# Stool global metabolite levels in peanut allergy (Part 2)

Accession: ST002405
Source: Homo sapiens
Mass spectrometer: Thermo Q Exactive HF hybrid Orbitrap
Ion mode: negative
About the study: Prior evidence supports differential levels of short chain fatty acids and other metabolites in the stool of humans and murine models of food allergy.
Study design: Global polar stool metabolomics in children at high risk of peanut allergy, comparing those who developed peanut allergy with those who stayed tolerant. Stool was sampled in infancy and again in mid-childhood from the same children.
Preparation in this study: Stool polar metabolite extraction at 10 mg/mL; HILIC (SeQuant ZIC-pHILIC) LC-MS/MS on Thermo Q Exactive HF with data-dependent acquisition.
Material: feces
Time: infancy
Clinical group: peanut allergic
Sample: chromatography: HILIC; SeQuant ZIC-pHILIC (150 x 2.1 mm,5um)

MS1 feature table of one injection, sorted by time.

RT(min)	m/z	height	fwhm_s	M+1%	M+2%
0.05	90.987	5.7e4	12	-	-
0.08	106.040	2.8e5	7	-	-
0.08	83.024	1.2e5	8	-	-
0.08	239.077	1.1e5	7	-	-
0.08	76.987	9.0e4	4	-	-
0.08	177.040	9.0e4	8	-	-
0.08	151.039	6.5e4	6	-	-
0.08	194.066	5.9e4	8	-	-
0.08	99.019	5.8e4	6	-	-
0.08	152.082	4.4e4	4	-	-
0.10	179.056	1.3e5	8	-	-
0.10	113.006	1.2e5	7	-	-
0.10	225.061	4.4e4	8	-	-
0.12	135.044	2.1e5	12	-	-
0.12	281.248	1.9e5	9	20	-
0.12	128.035	1.9e5	11	-	-
0.12	146.024	1.8e5	11	-	-
0.12	193.071	1.7e5	9	-	-
0.12	164.071	1.6e5	9	-	-
0.12	122.024	1.5e5	7	-	-
0.12	150.055	1.2e5	13	-	-
0.12	80.964	1.2e5	4	-	-
0.12	108.045	1.1e5	5	-	-
0.12	128.071	1.1e5	18	-	-
0.12	94.029	1.1e5	6	-	-
0.12	110.024	1.0e5	11	-	-
0.12	142.050	9.5e4	7	-	-
0.12	160.061	9.3e4	9	-	-
0.12	256.236	8.5e4	9	-	-
0.12	148.043	8.2e4	9	-	-
0.12	100.039	8.1e4	5	-	-
0.12	163.060	7.9e4	6	-	-
0.12	241.217	7.8e4	6	-	-
0.12	86.024	7.6e4	18	-	-
0.12	135.066	7.0e4	8	-	-
0.12	134.046	6.7e4	8	-	-
0.12	144.045	6.4e4	10	-	-
0.12	138.055	5.8e4	11	-	-
0.12	165.066	5.7e4	7	-	-
0.12	279.233	5.5e4	4	-	-
0.12	140.034	5.4e4	5	-	-
0.12	96.008	5.3e4	9	-	-
0.12	165.055	5.3e4	7	-	-
0.12	95.024	5.3e4	13	-	-
0.12	152.082	4.9e4	4	-	-
0.12	123.056	4.6e4	9	-	-
0.12	137.035	4.6e4	12	-	-
0.12	194.082	4.4e4	10	-	-
0.12	104.999	4.2e4	4	-	-
0.14	96.969	2.7e5	158	-	-
0.14	171.138	1.6e5	21	-	-
0.14	233.154	1.1e5	15	-	-
0.14	149.060	9.9e4	12	-	-
0.14	129.091	9.1e4	18	-	-
0.14	199.170	8.9e4	22	-	-
0.14	239.059	6.8e4	11	-	-
0.14	113.035	6.7e4	7	-	-
0.14	74.024	6.6e4	19	-	-
0.14	178.087	6.2e4	9	-	-
0.14	80.011	5.7e4	11	-	-
0.14	227.201	5.7e4	9	-	-
0.14	126.055	5.3e4	8	-	-
0.14	205.134	5.3e4	15	-	-
0.14	199.076	5.3e4	9	-	-
0.16	215.009	1.1e5	10	-	-
0.16	151.039	9.7e4	16	-	-
0.16	129.091	7.3e4	10	-	-
0.16	112.040	6.1e4	14	-	-
0.20	98.024	2.1e5	35	-	-
0.20	93.000	1.0e5	19	-	-
0.20	128.071	9.1e4	9	-	-
0.20	116.928	7.9e4	13	-	-
0.23	89.009	1.1e5	10	-	-
0.23	84.990	8.6e4	14	-	-
0.23	100.039	6.0e4	15	-	-
0.23	92.021	4.7e4	8	-	-
0.30	106.040	1.6e5	8	9	11
0.30	103.039	7.1e4	8	-	-
0.34	149.060	4.5e4	18	-	-
0.36	113.024	5.1e4	7	-	-
0.36	83.024	4.2e4	54	-	-
0.38	116.928	6.4e4	14	-	-
0.38	128.035	4.4e4	8	-	-
0.40	114.055	9.3e4	10	-	-
0.40	165.040	5.0e4	49	-	-
0.51	129.091	4.9e4	45	-	-
0.60	114.055	5.5e4	5	-	-
0.60	124.040	4.8e4	9	-	-
0.62	174.985	5.4e4	43	-	-
0.62	115.039	5.2e4	31	-	-
0.64	106.040	2.6e5	45	-	-
0.64	109.040	4.9e4	28	-	-
0.66	103.998	5.0e4	31	-	-
0.70	89.008	6.2e4	19	-	-
0.72	131.034	5.6e4	38	-	-
0.83	114.055	4.2e4	13	-	-
0.88	115.039	4.2e4	9	-	-
0.92	89.008	5.1e4	18	-	-
0.92	169.098	4.6e4	65	-	-
0.92	109.040	4.1e4	14	-	-
1.03	89.039	5.0e4	25	-	-
1.20	89.008	4.7e4	26	-	-
1.27	89.039	5.0e4	10	-	-
1.33	115.039	4.4e4	27	-	-
1.33	129.091	4.2e4	23	-	-
1.36	114.935	4.2e4	5	-	-
1.40	93.000	5.4e4	123	-	-
1.42	129.055	5.0e4	14	-	-
1.44	93.018	4.3e4	66	-	-
1.49	294.904	1.4e5	138	-	-
1.52	93.017	6.1e4	70	-	-
1.52	169.098	5.1e4	101	-	-
1.52	89.039	4.5e4	20	-	-
1.54	114.936	4.1e4	14	-	-
1.61	89.008	4.4e4	15	-	-
1.61	105.935	4.1e4	36	-	-
1.63	115.039	4.3e4	31	-	-
1.65	92.021	8.8e4	155	-	-
1.65	89.038	4.4e4	9	-	-
1.69	165.040	4.9e4	36	-	-
1.83	89.008	4.1e4	13	-	-
1.85	114.935	4.8e4	7	-	-
1.87	400.868	1.0e5	141	-	-
1.89	129.091	4.4e4	46	-	-
1.89	89.038	4.3e4	13	-	-
1.94	90.970	7.4e4	140	-	-
1.94	89.008	4.2e4	28	-	-
1.96	114.935	4.5e4	14	-	-
1.98	103.998	6.5e4	88	15	-
2.02	172.957	4.3e4	134	-	-
2.05	105.935	4.2e4	28	-	-
2.07	93.018	4.5e4	33	-	-
2.09	74.990	7.4e4	152	-	-
2.18	129.055	4.5e4	12	-	-
2.20	162.960	1.5e5	151	-	-
2.20	184.968	1.4e5	127	-	-
2.22	228.932	2.5e5	140	3	-
2.22	334.896	8.9e4	147	-	-
2.22	272.922	6.6e4	143	-	-
2.22	95.979	4.3e4	64	-	-
2.29	122.967	2.6e5	129	-	-
2.31	114.935	4.7e4	13	-	-
2.40	101.023	9.6e4	28	-	-
2.40	80.011	8.2e4	150	-	-
2.46	123.901	4.2e4	15	-	-
2.49	87.008	5.1e4	26	-	-
2.51	105.935	4.2e4	26	-	-
2.60	103.998	6.5e4	34	-	-
2.64	91.039	4.1e4	19	-	-
2.67	129.091	4.4e4	32	-	-
2.74	123.901	5.3e4	35	-	-
2.76	300.140	1.7e5	12	25	-
2.76	311.267	8.5e4	15	-	-
2.76	278.225	7.3e4	12	57	-
2.76	279.117	5.9e4	13	-	-
2.76	527.305	5.1e4	18	-	-
2.76	325.289	4.7e4	13	-	-
2.76	395.151	4.3e4	15	-	-
2.79	289.130	2.4e5	15	-	-
2.79	365.164	1.9e5	12	19	-
2.79	373.169	1.6e5	15	19	-
2.79	481.300	1.5e5	15	28	-
2.79	281.132	1.2e5	13	-	-
2.79	557.315	1.1e5	15	40	-
2.79	387.184	1.0e5	14	22	-
2.79	183.010	9.8e4	8	-	-
2.79	541.320	9.2e4	18	34	-
2.79	315.629	8.9e4	19	-	-
2.79	295.102	8.9e4	17	-	-
2.79	573.311	7.0e4	18	-	-
2.79	235.170	6.8e4	198	-	-
2.79	337.184	5.7e4	12	-	-
2.79	239.060	4.8e4	22	-	-
2.79	289.120	4.7e4	14	-	-
2.79	293.132	4.6e4	14	-	-
2.79	300.085	4.3e4	12	-	-
2.79	294.122	4.3e4	12	-	-
2.79	122.967	4.2e4	8	-	-
2.81	317.143	1.4e5	15	-	-
2.81	395.190	1.2e5	12	-	-
2.81	295.264	1.2e5	15	-	-
2.81	537.326	1.0e5	17	42	-
2.81	495.279	9.1e4	15	27	-
2.81	359.153	9.1e4	12	-	-
2.81	323.124	8.1e4	26	-	-
2.81	555.300	7.8e4	17	33	-
2.81	321.174	7.0e4	12	-	-
2.81	310.135	6.5e4	17	-	-
2.81	165.040	5.6e4	19	-	-
2.81	286.106	5.1e4	14	-	-
2.81	325.079	5.1e4	10	-	-
2.84	283.137	1.8e5	12	-	-
2.84	309.153	1.4e5	14	21	-
2.84	499.310	1.3e5	15	-	-
2.84	323.169	1.2e5	15	-	-
2.84	305.249	9.4e4	15	-	-
2.84	314.119	9.1e4	10	44	-
2.84	325.141	7.4e4	17	-	-
2.84	300.122	6.4e4	12	-	-
2.84	246.905	4.8e4	11	-	-
